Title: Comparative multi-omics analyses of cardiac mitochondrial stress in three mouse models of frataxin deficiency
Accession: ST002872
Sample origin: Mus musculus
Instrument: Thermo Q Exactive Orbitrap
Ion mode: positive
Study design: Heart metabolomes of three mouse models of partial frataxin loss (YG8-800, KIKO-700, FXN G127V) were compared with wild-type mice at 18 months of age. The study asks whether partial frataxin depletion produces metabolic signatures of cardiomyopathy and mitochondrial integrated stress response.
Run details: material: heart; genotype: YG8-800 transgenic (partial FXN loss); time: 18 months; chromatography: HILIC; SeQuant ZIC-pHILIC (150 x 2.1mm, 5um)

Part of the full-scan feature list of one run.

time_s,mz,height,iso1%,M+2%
432,503.062,2.7e4,-,-
433,178.072,1.2e5,-,-
433,359.178,7.3e4,-,-
433,288.191,6.7e4,-,-
433,157.133,5.5e4,-,-
433,221.092,5.3e4,-,-
433,349.028,4.7e4,-,-
433,299.091,3.1e4,-,-
433,102.128,2.9e4,-,-
434,581.132,6.6e4,20,-
434,480.175,4.3e4,-,-
434,243.133,3.9e4,-,-
434,160.061,3.3e4,-,-
434,83.057,3.1e4,-,-
434,483.178,2.8e4,-,-
434,365.227,2.7e4,-,-
434,126.127,2.7e4,-,-
434,343.197,2.6e4,-,-
434,131.118,2.5e4,-,-
435,537.168,3.8e5,21,-
435,332.163,1.8e5,-,-
435,90.091,1.7e5,-,-
435,138.043,1.6e5,-,-
435,155.081,8.0e4,-,-
435,228.232,6.6e4,-,-
435,283.113,6.2e4,-,-
435,505.173,6.1e4,-,-
435,270.084,5.3e4,-,-
435,314.054,4.9e4,-,-
435,324.090,4.8e4,-,-
435,326.159,3.6e4,-,-
435,150.091,3.3e4,-,-
435,461.196,2.9e4,-,-
437,264.081,3.7e5,10,-
437,202.107,2.7e5,9,-
437,510.181,1.5e5,34,-
437,532.162,1.4e5,22,-
437,184.096,1.3e5,-,-
437,483.192,1.2e5,-,-
437,199.001,1.1e5,-,-
